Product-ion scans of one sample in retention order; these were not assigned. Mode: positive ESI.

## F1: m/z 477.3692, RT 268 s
Mass,RA
59.063,208
376.289,416
436.307,1000
442.333,50
459.313,41
460.300,85

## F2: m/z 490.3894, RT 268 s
Mass,RA
83.084,29
100.111,296
100.126,41
153.137,12
298.349,56
318.112,40
327.252,35
341.300,36
417.258,30
473.280,31
473.300,28
473.316,121
473.331,52
490.392,1000

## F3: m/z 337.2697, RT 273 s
Mass,RA
59.063,1000
279.101,132
303.300,42
321.324,61

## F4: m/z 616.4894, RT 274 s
Mass,RA
143.154,189
144.160,80
149.022,647
205.082,490
278.941,92
279.160,1000
338.359,693
338.391,143
473.326,137
496.220,70

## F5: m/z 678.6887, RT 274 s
Mass,RA
247.216,33
254.286,34
255.293,34
288.276,27
291.230,63
298.315,28
299.321,92
304.300,28
304.315,37
305.307,98
321.305,76
322.315,78
323.316,29
323.330,43
338.343,399
339.344,667
340.321,262
340.345,637
340.394,39
341.091,335
341.323,192
341.342,273
341.361,145
341.401,29
354.395,30
661.457,55
661.485,41
678.683,1000

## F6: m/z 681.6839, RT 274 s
Mass,RA
343.354,40
344.350,1000
552.335,49
608.395,102
664.459,259
681.683,352

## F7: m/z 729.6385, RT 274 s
Mass,RA
149.022,452
150.029,243
167.035,147
168.037,79
184.074,43
239.132,61
239.151,49
256.302,222
257.304,165
279.159,185
338.276,44
338.331,250
338.358,88
338.382,92
339.190,49
339.344,187
339.377,192
391.285,870
392.287,1000
392.350,236
404.271,48
451.362,180
451.378,112
474.330,58
711.578,63
727.072,43

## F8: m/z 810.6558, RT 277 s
Mass,RA
338.343,58
338.379,139
361.194,150
417.253,291
473.318,1000
810.651,780

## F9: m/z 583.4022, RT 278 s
Mass,RA
111.091,722
270.314,92
271.328,86
523.039,31
583.408,1000

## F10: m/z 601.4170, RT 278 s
Mass,RA
87.056,195
129.103,644
495.289,38
601.414,1000

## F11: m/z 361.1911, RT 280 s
Mass,RA
57.072,17
105.034,34
105.074,19
155.025,45
164.076,21
175.115,24
240.974,28
249.050,56
249.066,332
278.127,18
301.045,32
301.142,100
302.966,29
305.131,367
344.169,27
344.323,105
361.192,1000

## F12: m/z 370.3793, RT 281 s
Mass,RA
59.063,642
282.316,50
312.326,422
352.367,71
352.394,44
353.343,49
370.381,1000

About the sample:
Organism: Mus musculus
Material: dorsal root ganglia
Strain: C57BL/6
Time: 24 weeks of age
Treatment: high-fat diet plus streptozotocin
Data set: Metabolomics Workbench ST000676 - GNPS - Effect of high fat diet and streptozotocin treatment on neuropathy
